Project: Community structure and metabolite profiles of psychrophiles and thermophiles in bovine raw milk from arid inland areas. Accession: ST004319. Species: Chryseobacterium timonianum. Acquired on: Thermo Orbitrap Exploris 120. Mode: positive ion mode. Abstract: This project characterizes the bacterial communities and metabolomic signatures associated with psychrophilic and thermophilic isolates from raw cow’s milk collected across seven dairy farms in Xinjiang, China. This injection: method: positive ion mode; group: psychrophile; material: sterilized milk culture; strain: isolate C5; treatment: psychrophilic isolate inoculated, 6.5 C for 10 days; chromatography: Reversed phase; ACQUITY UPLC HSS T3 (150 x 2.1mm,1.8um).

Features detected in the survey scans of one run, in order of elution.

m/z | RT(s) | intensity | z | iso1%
634.3619 | 274 | 7.1e4 | 1 | 40
240.1391 | 274 | 5.9e4 | - | -
902.0474 | 274 | 4.8e4 | - | -
521.2772 | 275 | 5.9e4 | 1 | 36
614.2967 | 275 | 4.8e4 | 1 | 32
183.0786 | 276 | 3.6e5 | 1 | 7
648.3771 | 276 | 1.1e5 | 1 | 37
181.1228 | 276 | 9.5e4 | - | -
155.0472 | 276 | 6.9e4 | - | -
182.1544 | 276 | 8.1e4 | - | -
205.0606 | 276 | 5.0e4 | - | -
159.1496 | 276 | 6.9e4 | - | -
501.3084 | 278 | 1.3e5 | - | -
292.2028 | 278 | 9.9e4 | - | -
314.1852 | 278 | 5.0e4 | - | -
233.0791 | 279 | 7.1e4 | - | -
586.3613 | 279 | 6.1e4 | 1 | 40
196.0610 | 279 | 2.9e5 | 1 | 9
243.1574 | 279 | 2.0e5 | 1 | 12
263.1866 | 279 | 5.8e4 | - | -
285.1682 | 280 | 5.7e4 | - | -
540.0302 | 280 | 4.9e4 | 3 | 108
157.1340 | 280 | 5.8e4 | - | -
535.2932 | 281 | 1.1e5 | 1 | 28
238.1210 | 281 | 9.0e4 | 1 | 17
290.2700 | 281 | 5.9e4 | - | -
102.0341 | 281 | 3.0e5 | - | -
221.1155 | 281 | 5.4e4 | - | -
614.4294 | 282 | 1.0e5 | 1 | 35
383.1462 | 282 | 8.1e4 | - | -
423.1388 | 282 | 8.6e4 | 1 | 18
401.1568 | 282 | 4.9e4 | - | -
455.2557 | 282 | 7.3e4 | 1 | 30
405.2743 | 282 | 7.0e4 | - | -
230.1757 | 283 | 2.1e5 | 1 | 13
252.1579 | 283 | 1.6e5 | 1 | 11
286.2385 | 283 | 1.3e5 | 2 | 34
135.0808 | 283 | 5.4e4 | - | -
264.1578 | 283 | 1.5e5 | 1 | 16
242.1758 | 283 | 8.2e4 | - | -
